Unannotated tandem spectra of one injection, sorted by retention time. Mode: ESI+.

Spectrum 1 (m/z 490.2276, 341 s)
229.0867 [106]
251.0699 [83]
259.0985 [79]
261.1800 [75]
329.1890 [66]
373.1730 [231]
374.1743 [72]
383.2355 [53]
401.2430 [309]
402.2480 [152]
445.2342 [653]
446.2377 [164]
487.3330 [77]
490.2287 [999]

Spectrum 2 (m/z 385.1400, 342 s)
120.0437 [89]
136.0394 [999]
166.0499 [43]
220.0975 [494]
221.0966 [47]
266.0709 [50]
275.0734 [36]
303.0573 [71]
362.1023 [38]
371.1038 [73]
372.1103 [39]
376.1595 [65]
380.1101 [56]
385.1411 [112]

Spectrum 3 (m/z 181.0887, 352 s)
152.0619 [12]
153.0683 [10]
154.0683 [6]
167.0728 [9]
168.0825 [6]
169.0661 [13]
179.0759 [10]
181.0885 [999]

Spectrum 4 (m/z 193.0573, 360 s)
131.0491 [95]
142.0463 [112]
148.1230 [121]
161.0103 [142]
161.0418 [289]
161.1431 [82]
163.8983 [90]
167.0821 [56]
168.0608 [138]
168.9497 [103]
169.0225 [86]
170.0413 [999]
179.0458 [220]
182.1163 [112]

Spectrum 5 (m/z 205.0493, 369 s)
85.0676 [9]
119.0511 [7]
120.0804 [92]
121.0648 [13]
134.0363 [27]
145.0275 [13]
148.0918 [7]
149.0607 [45]
162.0318 [27]
169.1449 [6]
177.0559 [249]
178.0553 [7]
191.0361 [7]
205.0498 [999]

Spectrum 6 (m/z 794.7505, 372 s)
270.0753 [40]
281.0303 [36]
281.0786 [999]
282.0829 [156]
287.0780 [30]
299.0894 [294]
300.0881 [29]
322.1039 [22]
326.1396 [21]
416.1224 [42]
536.1648 [29]
536.6619 [31]
539.1703 [322]
540.1703 [84]

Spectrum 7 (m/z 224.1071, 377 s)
77.0386 [54]
105.0323 [794]
106.0373 [95]
159.9702 [71]
174.0273 [71]
178.0815 [68]
184.1096 [77]
185.0623 [56]
190.0447 [83]
192.0488 [104]
199.1559 [62]
201.0505 [92]
210.0633 [101]
224.1088 [999]

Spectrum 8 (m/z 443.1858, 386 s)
129.0705 [42]
157.0652 [195]
158.0700 [64]
171.0808 [109]
171.1175 [42]
175.0402 [88]
183.0824 [36]
184.0883 [85]
185.0954 [39]
187.0397 [48]
199.1115 [999]
200.1140 [166]
203.0719 [330]
245.0815 [74]

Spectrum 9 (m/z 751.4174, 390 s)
243.1019 [70]
259.0969 [39]
265.0853 [294]
266.0857 [50]
272.0715 [30]
281.0753 [70]
283.0941 [85]
507.1829 [44]
509.1506 [57]
509.3242 [999]
510.3264 [314]
511.3286 [57]
519.1899 [33]
527.3317 [58]

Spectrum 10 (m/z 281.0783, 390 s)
100.0841 [47]
134.0611 [435]
151.1481 [66]
153.0635 [45]
170.0404 [51]
176.0506 [60]
183.1626 [60]
185.0615 [68]
227.0670 [96]
258.0820 [55]
260.0136 [70]
266.1082 [49]
269.2249 [51]
281.0807 [999]

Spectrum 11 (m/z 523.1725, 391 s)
193.0848 [94]
196.1133 [102]
229.0843 [107]
243.1051 [159]
254.1228 [174]
265.0843 [474]
267.1017 [169]
281.0780 [999]
282.0836 [199]
283.0771 [140]
299.0863 [236]
300.0982 [84]
520.1961 [87]
521.1974 [76]

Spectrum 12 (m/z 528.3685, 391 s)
83.0487 [84]
100.0758 [50]
119.0846 [43]
181.0904 [56]
203.0657 [68]
254.1163 [58]
267.1009 [93]
281.0819 [46]
282.0779 [46]
283.0851 [42]
287.0752 [100]
288.0861 [185]
451.3116 [70]
528.3696 [999]

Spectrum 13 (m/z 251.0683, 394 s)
81.0699 [87]
83.0855 [122]
105.0697 [165]
111.1194 [169]
125.1341 [90]
128.0629 [94]
133.1002 [94]
157.0668 [94]
163.1302 [94]
175.1371 [110]
217.1895 [153]
234.1246 [197]
235.2088 [153]
251.0721 [999]

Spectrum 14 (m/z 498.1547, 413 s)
184.1166 [85]
200.1004 [68]
284.1629 [75]
324.1191 [59]
335.2590 [168]
438.1322 [164]
442.1677 [75]
453.1601 [242]
454.1599 [121]
470.1622 [614]
471.1684 [228]
472.1696 [74]
495.1430 [159]
498.1534 [999]

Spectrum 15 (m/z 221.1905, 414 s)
93.0701 [757]
121.0993 [542]
123.1177 [442]
147.1197 [385]
148.1252 [528]
149.1348 [728]
161.1412 [542]
162.1421 [471]
163.1477 [385]
164.0368 [385]
166.0415 [485]
179.1428 [371]
203.1770 [599]
221.1877 [999]

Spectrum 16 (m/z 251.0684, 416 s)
120.9795 [103]
121.0481 [91]
172.0456 [126]
210.1230 [107]
229.0638 [91]
229.0879 [95]
251.0697 [999]

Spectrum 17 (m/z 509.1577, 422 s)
181.0917 [302]
251.0682 [662]
258.0783 [528]
266.1550 [385]
272.0567 [417]
273.0629 [414]
281.0791 [999]
282.0839 [509]
286.0709 [805]
299.0941 [270]
337.2695 [334]
424.1965 [315]
506.1904 [681]
507.1835 [522]

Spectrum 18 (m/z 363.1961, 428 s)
99.0773 [30]
107.0851 [44]
119.0848 [34]
135.1160 [29]
143.0133 [999]
144.0149 [50]
145.0062 [27]
161.0203 [41]
163.1522 [93]
183.0755 [28]
243.1719 [473]
244.1741 [95]
261.1851 [70]
363.1961 [510]

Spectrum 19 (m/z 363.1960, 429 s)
81.0337 [129]
133.1037 [138]
143.0130 [999]
147.1164 [91]
161.0242 [80]
163.1478 [144]
164.1547 [114]
243.1732 [785]
244.1745 [127]
261.1795 [218]
339.0282 [99]
349.6753 [106]
361.2506 [87]
363.1969 [919]

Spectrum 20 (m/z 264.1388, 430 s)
81.0669 [36]
85.1062 [39]
131.0484 [999]
132.0499 [58]
134.0956 [163]
180.1464 [32]
182.0974 [33]
189.0547 [52]
190.9603 [32]
192.0353 [32]
196.1141 [115]
210.1266 [37]
225.0679 [33]
264.1363 [687]

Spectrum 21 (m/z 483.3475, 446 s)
148.9966 [444]
161.0974 [323]
201.1639 [158]
259.0959 [275]
268.1692 [434]
339.2861 [165]
353.2833 [162]
363.2688 [999]
364.2704 [296]
381.2792 [589]
382.2872 [292]
439.3313 [177]
466.2758 [158]
483.3433 [766]

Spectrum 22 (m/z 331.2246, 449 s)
81.0317 [908]
107.0862 [99]
111.0411 [552]
129.0487 [88]
147.1167 [124]
149.0591 [212]
163.1500 [143]
169.0851 [107]
217.0471 [106]
243.1735 [999]
244.1744 [116]
261.1867 [128]
273.0742 [117]
331.2277 [798]

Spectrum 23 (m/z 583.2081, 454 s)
167.0743 [27]
210.0917 [50]
244.0587 [29]
273.0617 [83]
274.0706 [29]
287.0795 [144]
288.0865 [999]
289.0887 [173]
296.1293 [49]
389.2435 [23]
509.2123 [21]
581.2462 [25]
583.2081 [398]

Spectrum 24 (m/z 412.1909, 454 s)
101.0714 [83]
131.0510 [642]
161.1353 [114]
184.1129 [693]
185.1158 [92]
189.0923 [88]
228.0759 [74]
228.1053 [80]
229.0853 [773]
230.0881 [91]
244.0695 [82]
264.1389 [999]
265.1390 [279]
401.1081 [97]

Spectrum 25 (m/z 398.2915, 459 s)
81.0711 [92]
119.0851 [151]
121.0991 [52]
131.0842 [81]
133.1035 [114]
145.1005 [414]
159.1184 [284]
161.1327 [798]
173.1316 [81]
201.1346 [65]
201.1640 [999]
219.1742 [141]
220.1772 [47]
303.2295 [56]

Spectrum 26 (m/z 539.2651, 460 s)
162.0679 [158]
183.1174 [275]
205.0523 [300]
244.0614 [160]
259.0965 [148]
272.0526 [224]
281.0835 [837]
299.0896 [180]
313.1271 [165]
331.1810 [180]
375.1940 [160]
419.1845 [323]
437.1995 [321]
539.2653 [999]

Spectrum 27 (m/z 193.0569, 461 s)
151.0581 [78]
157.0627 [111]
160.1446 [86]
161.0341 [111]
170.0411 [999]
171.0686 [106]
172.0232 [57]
179.0316 [86]
182.0435 [131]
184.0447 [127]
185.0550 [139]

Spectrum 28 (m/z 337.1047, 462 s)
91.0549 [38]
157.1006 [50]
159.0779 [45]
260.0586 [46]
264.0685 [58]
273.1576 [57]
310.0685 [58]
315.1874 [112]
319.0544 [54]
320.2045 [43]
331.2046 [42]
335.1205 [60]
335.2691 [39]
337.1040 [999]

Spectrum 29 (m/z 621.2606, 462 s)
252.1360 [42]
266.1540 [82]
282.1499 [30]
283.0486 [32]
310.1065 [216]
311.1154 [39]
338.1027 [691]
339.1038 [123]
340.1182 [261]
341.1223 [40]
420.1465 [43]
603.2485 [85]
604.2578 [40]
621.2592 [999]

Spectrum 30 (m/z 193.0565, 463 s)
107.0483 [243]
133.0282 [359]
133.0424 [252]
151.0407 [339]
157.0674 [223]
161.0335 [679]
167.0703 [233]
169.0662 [213]
170.0398 [999]
175.1440 [330]
178.0213 [204]
183.1816 [369]
186.1354 [107]
187.0692 [204]

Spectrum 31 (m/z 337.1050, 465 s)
98.9847 [222]
121.0266 [224]
121.1018 [68]
134.0604 [625]
161.1309 [61]
190.1925 [63]
203.1866 [74]
229.0822 [74]
286.0221 [74]
292.8635 [85]
334.8387 [89]
335.1241 [868]
335.2066 [87]
337.1079 [999]

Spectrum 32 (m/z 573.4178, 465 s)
257.0807 [141]
258.0786 [112]
259.0981 [272]
260.1008 [60]
286.0734 [96]
287.0758 [54]
288.0876 [56]
313.1435 [999]
314.1504 [144]
345.2405 [150]
555.4012 [56]
571.2496 [88]
571.2925 [144]
573.4159 [172]

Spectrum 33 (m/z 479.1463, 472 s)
105.0337 [94]
203.1850 [43]
234.0908 [54]
251.0694 [999]
252.0739 [44]
266.1561 [114]
269.0767 [161]
270.0813 [49]
275.0765 [48]
292.0938 [62]
362.1111 [49]
371.1061 [79]
378.1813 [44]
464.2577 [48]

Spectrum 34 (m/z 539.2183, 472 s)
201.0430 [48]
234.1290 [75]
244.0610 [443]
248.1424 [46]
250.1590 [167]
272.0559 [999]
273.0594 [154]
274.0708 [144]
281.0803 [67]
481.1798 [70]
495.3435 [115]
521.2095 [210]
522.2094 [97]
539.2169 [907]

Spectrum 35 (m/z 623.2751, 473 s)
268.1674 [101]
297.1447 [99]
310.1096 [285]
311.1129 [86]
325.0903 [95]
338.1022 [975]
339.1058 [221]
340.1162 [486]
341.1212 [148]
420.1427 [130]
605.2597 [131]
606.2634 [90]
621.2644 [154]
623.2746 [999]

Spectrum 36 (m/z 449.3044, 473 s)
95.0864 [97]
159.1147 [148]
169.0987 [144]
183.1155 [97]
187.1467 [105]
195.1170 [107]
229.0833 [120]
324.2411 [105]
366.2268 [105]
430.1803 [185]
431.2999 [383]
432.2918 [113]
447.2960 [138]
449.3049 [999]

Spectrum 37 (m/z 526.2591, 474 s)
181.0868 [152]
189.0540 [225]
196.1156 [425]
224.1137 [141]
241.0857 [632]
242.1166 [894]
248.1431 [119]
266.1538 [273]
284.1654 [134]
285.0790 [119]
297.1500 [999]
298.1539 [207]
438.2063 [489]
508.2444 [253]

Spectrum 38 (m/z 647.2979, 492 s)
243.1721 [23]
321.1462 [371]
322.1484 [85]
345.2405 [22]
346.2463 [38]
349.1406 [999]
350.1451 [216]
351.1498 [33]
390.1736 [32]

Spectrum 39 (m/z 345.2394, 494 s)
81.0322 [237]
95.0848 [213]
119.1035 [123]
125.0585 [345]
147.1163 [180]
175.0401 [330]
195.0581 [126]
231.1035 [156]
243.1751 [684]
272.1528 [159]
299.1712 [237]
327.1502 [189]
343.2025 [132]
345.2380 [999]

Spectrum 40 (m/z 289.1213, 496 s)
159.0506 [133]
159.0822 [133]
175.0300 [154]
219.0927 [129]
229.0859 [453]
232.1040 [352]
246.1067 [154]
247.0871 [643]
248.0934 [865]
251.0742 [138]
266.0682 [324]
275.0726 [586]
276.0857 [182]
289.1245 [999]

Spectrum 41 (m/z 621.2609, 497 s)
224.1072 [78]
248.0951 [93]
252.1368 [141]
310.0768 [93]
310.1099 [115]
321.1470 [529]
323.0805 [78]
324.0891 [131]
325.0937 [80]
327.1639 [128]
338.1016 [593]
340.1203 [430]
420.1466 [145]
621.2615 [999]

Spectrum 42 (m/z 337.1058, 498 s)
116.0017 [62]
119.0865 [75]
159.0325 [66]
163.1484 [60]
171.1165 [64]
177.0413 [57]
269.1143 [55]
282.0739 [57]
284.0570 [113]
310.0756 [67]
315.0752 [55]
322.1078 [62]
323.1166 [78]
337.1063 [999]

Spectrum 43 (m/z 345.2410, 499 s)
81.0328 [289]
125.0582 [227]
126.0564 [118]
134.0846 [97]
163.0778 [221]
207.0252 [94]
243.1452 [103]
243.1714 [999]
261.1787 [139]
304.1185 [118]
313.0826 [97]
313.1095 [124]
314.1856 [121]
345.2433 [610]

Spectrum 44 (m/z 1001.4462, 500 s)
349.1418 [999]
350.1456 [163]
351.1447 [20]
367.1515 [269]
368.1554 [54]
390.1658 [20]
675.2926 [335]
676.3008 [129]
677.3027 [36]

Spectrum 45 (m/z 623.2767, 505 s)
254.1526 [77]
268.1698 [55]
284.0538 [91]
310.1067 [168]
324.0881 [70]
338.1033 [578]
339.1045 [126]
340.1173 [344]
341.1249 [77]
390.0988 [53]
420.1429 [213]
421.1421 [56]
621.2559 [174]
623.2760 [999]

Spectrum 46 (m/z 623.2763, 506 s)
254.1505 [52]
284.0541 [53]
310.0718 [107]
310.1065 [166]
324.0839 [56]
338.1023 [490]
339.1070 [134]
340.1177 [322]
390.0938 [52]
420.1443 [185]
421.1491 [62]
603.2614 [51]
621.2607 [273]
623.2762 [999]

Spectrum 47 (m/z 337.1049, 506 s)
121.0946 [54]
127.1498 [39]
131.0559 [49]
151.0990 [107]
195.0602 [46]
253.1180 [39]
257.2414 [46]
309.3340 [43]
316.1175 [43]
319.2808 [105]
328.1220 [44]
331.1412 [43]
335.1557 [76]
337.1055 [999]

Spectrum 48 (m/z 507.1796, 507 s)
189.0551 [43]
203.0755 [37]
229.0888 [36]
251.0671 [83]
257.0804 [32]
259.0969 [35]
265.0842 [99]
266.0835 [32]
281.0784 [132]
282.0807 [32]
299.0827 [27]
313.1443 [123]
487.2136 [55]
507.1784 [999]

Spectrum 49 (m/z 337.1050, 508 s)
85.1005 [107]
151.0960 [118]
177.0433 [95]
223.1432 [86]
234.0399 [79]
242.0439 [76]
265.0611 [95]
287.2149 [72]
307.9580 [88]
310.0655 [79]
319.2861 [257]
320.2844 [90]
335.1719 [151]
337.1063 [999]

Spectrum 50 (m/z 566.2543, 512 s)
105.0343 [238]
254.1168 [999]
255.1212 [150]
257.0800 [70]
258.0826 [21]
271.0974 [25]
288.0837 [41]
313.1439 [197]
314.1460 [56]
335.1608 [58]
337.1036 [33]

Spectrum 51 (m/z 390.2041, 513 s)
111.0468 [79]
161.1353 [63]
186.0580 [71]
225.0371 [48]
225.0624 [61]
241.0816 [86]
243.1027 [68]
276.9309 [61]
281.0490 [48]
316.0958 [56]
339.1462 [53]
349.1368 [170]
388.2120 [96]
390.2018 [999]

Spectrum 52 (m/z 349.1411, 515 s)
175.0117 [68]
182.0693 [106]
197.1253 [66]
220.1074 [74]
227.0678 [80]
229.0721 [77]
243.1270 [71]
258.0838 [77]
259.1873 [114]
278.1182 [66]
284.0944 [91]
288.0221 [77]
347.2040 [111]
349.1377 [999]

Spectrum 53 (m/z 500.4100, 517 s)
109.1047 [31]
121.1033 [27]
135.1169 [36]
161.1353 [26]
243.0979 [84]
255.2058 [27]
259.0962 [99]
260.1004 [36]
325.2927 [89]
326.2930 [30]
441.3728 [66]
481.3630 [40]
497.3604 [49]
500.4094 [999]

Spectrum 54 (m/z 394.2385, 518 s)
121.0298 [171]
121.1043 [60]
133.0525 [116]
138.0511 [65]
150.0564 [62]
161.0946 [80]
161.1296 [103]
163.1505 [63]
166.0504 [121]
187.0756 [605]
216.0996 [74]
232.0975 [552]
233.1012 [57]
394.2413 [999]

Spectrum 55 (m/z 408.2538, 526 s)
86.0231 [24]
121.0288 [70]
147.0679 [73]
152.0711 [39]
161.1342 [18]
173.0980 [39]
180.0634 [60]
187.0751 [159]
230.1182 [97]
231.1212 [22]
246.0758 [26]
246.1125 [556]
247.1134 [61]
408.2520 [999]

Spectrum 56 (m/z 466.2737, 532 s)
97.1036 [56]
155.0127 [95]
183.0409 [82]
220.1106 [67]
234.1229 [71]
235.1352 [114]
250.1588 [402]
251.1586 [99]
339.2329 [69]
339.2909 [999]
340.2938 [226]
363.2711 [62]
454.2594 [87]
466.2760 [462]

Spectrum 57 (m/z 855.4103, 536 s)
313.1402 [62]
335.1284 [37]
381.2058 [37]
382.2068 [37]
403.1876 [999]
404.1930 [207]
405.1887 [43]
421.1968 [38]
471.2389 [53]
475.2107 [626]
476.2164 [125]
477.2188 [40]
595.3969 [110]
596.4101 [45]

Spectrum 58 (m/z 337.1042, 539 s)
157.0122 [48]
166.9964 [38]
168.9982 [36]
190.8087 [57]
203.0196 [46]
291.1413 [55]
306.0981 [53]
309.0918 [55]
322.0279 [43]
324.1036 [57]
335.1261 [109]
335.1537 [159]
335.2397 [63]
337.1053 [999]

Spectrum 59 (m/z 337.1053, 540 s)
92.0575 [36]
157.0227 [37]
189.0021 [68]
191.0052 [30]
225.0428 [37]
227.0321 [30]
243.0470 [27]
243.0677 [51]
307.2234 [31]
310.1078 [28]
320.0466 [36]
335.0648 [38]
335.1768 [27]
337.1062 [999]

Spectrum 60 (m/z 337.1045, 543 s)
90.9787 [62]
97.1026 [67]
109.0304 [93]
127.0374 [189]
133.9737 [60]
222.8431 [66]
223.1346 [96]
237.1488 [102]
239.1682 [67]
251.1557 [71]
260.0319 [56]
335.2256 [79]
335.2591 [102]
337.1043 [999]

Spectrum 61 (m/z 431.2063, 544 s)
181.0906 [132]
231.0625 [101]
231.1659 [86]
255.0670 [999]
256.0685 [158]
271.0966 [117]
273.0781 [329]
311.1293 [734]
312.1339 [84]
327.2076 [88]
329.1375 [592]
330.1377 [199]
413.2008 [228]
431.2043 [210]

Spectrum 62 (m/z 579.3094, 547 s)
184.0881 [156]
199.1144 [266]
215.0325 [239]
241.0546 [161]
257.0809 [999]
258.0843 [257]
265.1578 [202]
313.1425 [879]
314.1475 [197]
315.0699 [261]
349.1449 [532]
389.1372 [318]
511.2472 [294]
579.3151 [178]

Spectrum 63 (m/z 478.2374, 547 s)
167.0555 [147]
207.0338 [142]
223.0630 [984]
225.0436 [806]
226.0453 [393]
227.0177 [145]
250.1587 [257]
251.0706 [290]
269.0789 [236]
297.0810 [470]
299.0619 [999]
300.0648 [137]
355.0728 [124]
478.2304 [172]

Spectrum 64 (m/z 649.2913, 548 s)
181.0926 [94]
266.1498 [126]
280.1640 [126]
310.0679 [134]
310.1089 [291]
315.1423 [119]
338.1013 [692]
339.1072 [132]
340.1143 [430]
390.1014 [124]
420.1455 [209]
421.1460 [129]
603.2534 [256]
649.2949 [999]

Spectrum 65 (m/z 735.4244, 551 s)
319.0925 [22]
334.1193 [220]
335.1246 [316]
336.1294 [88]
353.2657 [32]
355.2248 [100]
403.1880 [999]
404.1930 [289]
405.1985 [23]
444.2130 [23]

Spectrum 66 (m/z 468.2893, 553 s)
181.0910 [155]
183.0406 [89]
196.1125 [285]
197.1154 [90]
234.1278 [84]
250.1581 [285]
251.1641 [135]
252.1748 [999]
253.1768 [143]
339.2885 [97]
412.2265 [484]
413.2331 [99]
466.2727 [193]
468.2886 [661]

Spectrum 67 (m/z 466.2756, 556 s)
157.0903 [34]
194.0968 [32]
201.0896 [45]
220.1106 [38]
234.1293 [86]
235.1364 [129]
241.1180 [45]
250.1592 [845]
251.1630 [120]
252.1777 [39]
316.2058 [80]
339.2914 [42]
394.1722 [34]
466.2744 [999]

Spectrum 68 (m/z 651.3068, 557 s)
268.1733 [132]
282.1827 [80]
310.0699 [174]
310.1065 [203]
322.0738 [86]
323.0813 [67]
324.0895 [67]
325.1199 [67]
338.1039 [436]
339.1101 [76]
340.1166 [251]
420.1434 [118]
605.2676 [226]
651.3029 [999]

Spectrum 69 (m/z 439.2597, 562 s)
215.0329 [35]
257.0791 [55]
313.1440 [348]
314.1475 [65]
332.1162 [280]
335.1284 [86]
341.1234 [999]
342.1232 [104]
350.1280 [361]
359.1326 [47]
375.1580 [61]
375.6616 [46]
381.2030 [122]
387.1112 [41]

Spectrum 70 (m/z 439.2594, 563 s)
161.1332 [148]
211.1722 [130]
229.0865 [142]
257.0853 [170]
313.1444 [512]
332.1135 [133]
334.1135 [130]
335.1104 [176]
341.1243 [999]
344.1372 [121]
350.1235 [587]
375.1409 [176]
381.2093 [375]
387.0975 [127]

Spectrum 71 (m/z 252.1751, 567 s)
146.0511 [74]
151.0510 [95]
169.0832 [134]
180.0771 [104]
181.0897 [159]
194.0576 [74]
196.1109 [348]
197.1398 [74]
203.0574 [90]
221.1170 [88]
235.1331 [108]
236.1370 [228]
237.1533 [97]
252.1725 [999]

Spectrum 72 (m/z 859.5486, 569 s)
313.1410 [20]
334.1168 [197]
335.1239 [227]
336.1281 [49]
381.1977 [27]
403.1876 [999]
404.1888 [225]
405.1954 [41]
444.2157 [26]
479.3522 [117]
480.3514 [21]
596.4130 [29]
859.5425 [40]

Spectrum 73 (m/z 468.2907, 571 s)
168.0804 [77]
180.0826 [117]
181.0874 [189]
182.0917 [35]
184.1133 [77]
194.0929 [37]
196.1135 [403]
197.1163 [48]
252.1755 [999]
253.1791 [215]
318.2143 [35]
412.2285 [345]
413.2283 [80]
468.2891 [329]

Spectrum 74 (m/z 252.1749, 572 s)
168.0814 [123]
178.0786 [72]
180.0820 [99]
181.0919 [190]
182.0961 [253]
184.1034 [79]
196.1142 [354]
197.1127 [84]
210.1199 [188]
218.1247 [79]
235.0870 [67]
239.9568 [106]
247.9760 [96]
252.1769 [999]

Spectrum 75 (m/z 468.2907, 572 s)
180.0823 [112]
181.0894 [153]
183.1009 [53]
184.1116 [66]
195.1027 [47]
196.1140 [386]
197.1177 [82]
237.1480 [43]
252.1752 [999]
253.1773 [147]
401.2664 [68]
412.2282 [188]
413.2347 [83]
468.2890 [322]

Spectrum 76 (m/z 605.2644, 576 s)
234.1286 [36]
250.1588 [59]
280.0641 [37]
310.0751 [57]
310.1093 [351]
311.1096 [50]
325.2112 [48]
338.1030 [760]
339.1060 [161]
340.1198 [63]
547.2333 [51]
587.2520 [176]
589.2702 [44]
605.2638 [999]

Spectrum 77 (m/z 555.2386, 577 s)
175.0385 [78]
189.0529 [116]
203.0719 [112]
243.0984 [109]
245.0811 [999]
253.0837 [147]
257.0830 [247]
313.1418 [606]
314.1487 [80]
487.1753 [952]
488.1796 [221]
499.1750 [320]
500.1820 [142]
555.2326 [527]

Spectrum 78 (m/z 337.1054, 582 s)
147.1140 [93]
149.0082 [60]
173.1321 [71]
183.0151 [60]
201.1696 [69]
221.1906 [64]
266.1511 [73]
299.2022 [64]
299.2524 [81]
315.1017 [91]
317.1915 [73]
317.2445 [125]
335.2520 [183]
337.1051 [999]

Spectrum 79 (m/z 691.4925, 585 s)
354.2343 [100]
354.7333 [44]
357.2409 [999]
358.2438 [230]
359.2488 [26]
521.3616 [24]

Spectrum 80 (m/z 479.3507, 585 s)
161.1306 [5]
213.0565 [15]
251.0685 [15]
316.2151 [7]
379.3019 [8]
397.3111 [7]
407.2931 [27]
463.3622 [7]
479.3500 [999]

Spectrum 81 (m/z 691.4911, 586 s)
354.2333 [121]
354.7349 [71]
355.2337 [21]
357.1749 [20]
357.2410 [999]
358.2435 [209]
359.2475 [27]
521.3598 [29]
521.8622 [25]

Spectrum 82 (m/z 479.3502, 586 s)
213.0587 [13]
228.0784 [6]
250.1616 [6]
251.0718 [12]
252.1744 [8]
257.1912 [5]
353.3062 [12]
392.1890 [17]
397.3046 [7]
407.2869 [19]
463.3532 [7]
479.3503 [999]

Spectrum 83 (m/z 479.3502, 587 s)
122.1233 [13]
159.0914 [12]
213.0560 [33]
215.0771 [12]
251.0644 [18]
252.1724 [11]
260.1070 [25]
269.0797 [15]
353.3098 [34]
392.1854 [27]
397.3008 [13]
408.3021 [12]
477.3887 [12]
479.3499 [999]

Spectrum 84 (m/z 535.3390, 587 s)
159.1165 [27]
194.0988 [20]
234.1303 [40]
235.1358 [33]
250.1595 [334]
251.1638 [77]
252.1718 [61]
259.0804 [19]
286.0702 [33]
299.0876 [24]
475.3165 [152]
476.3157 [25]
533.3204 [31]
535.3397 [999]

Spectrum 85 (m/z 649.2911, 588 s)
264.1400 [49]
266.1544 [67]
280.1665 [118]
310.0716 [53]
310.1048 [85]
324.0868 [65]
338.1019 [211]
339.1115 [51]
340.1184 [166]
341.1227 [53]
420.1449 [148]
466.1888 [49]
603.2527 [43]
649.2930 [999]

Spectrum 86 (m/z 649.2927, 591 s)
196.1130 [276]
266.1612 [129]
267.1594 [145]
310.1104 [194]
324.0856 [171]
338.1010 [639]
339.1073 [184]
340.1191 [473]
341.1167 [161]
367.2282 [191]
403.1898 [197]
421.1505 [142]
604.2556 [150]
649.2913 [999]

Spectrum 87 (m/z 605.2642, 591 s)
196.1163 [47]
250.1601 [77]
295.0751 [53]
310.0698 [52]
310.1077 [590]
311.1101 [122]
338.1029 [999]
339.1049 [210]
340.1228 [138]
587.2490 [201]
588.2576 [90]
589.2624 [137]
590.2653 [96]
605.2648 [907]

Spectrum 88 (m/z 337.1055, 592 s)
123.1146 [75]
125.1323 [84]
163.1494 [66]
166.0760 [72]
200.8587 [69]
221.8854 [87]
282.0791 [78]
308.9045 [81]
317.2533 [69]
322.2104 [94]
325.0880 [69]
332.9739 [66]
335.2583 [125]
337.1043 [999]

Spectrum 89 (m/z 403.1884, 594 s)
163.1513 [42]
181.0178 [37]
189.0551 [118]
200.1316 [28]
229.0907 [55]
241.0808 [33]
255.0965 [71]
272.0570 [42]
273.0669 [46]
281.1289 [43]
335.1270 [96]
370.1964 [77]
388.7256 [29]
403.1918 [999]

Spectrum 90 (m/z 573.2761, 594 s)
81.0322 [24]
220.1148 [96]
234.1304 [108]
235.1375 [173]
236.1397 [32]
250.1593 [999]
251.1624 [146]
308.0956 [37]
309.1014 [33]
316.2084 [54]
324.1241 [95]
345.2377 [71]
349.1428 [26]
573.2783 [88]

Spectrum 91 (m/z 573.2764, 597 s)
86.0976 [124]
220.1122 [153]
227.1766 [104]
234.1259 [87]
235.1380 [148]
250.1583 [999]
251.1576 [265]
252.1756 [140]
313.1408 [97]
316.2077 [103]
324.1230 [96]
325.1242 [98]
345.2359 [126]
383.3008 [73]

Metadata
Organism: Citrus sinensis
Mass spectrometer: maXis 4G
Preparation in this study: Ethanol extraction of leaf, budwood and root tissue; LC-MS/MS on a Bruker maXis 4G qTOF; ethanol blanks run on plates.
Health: Sick
Extract: ethanol
Material: Roots
Genotype: rootstock Swingle
Setting: orchard grove
Strain: Valencia scion
Disease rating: 4
Dataset: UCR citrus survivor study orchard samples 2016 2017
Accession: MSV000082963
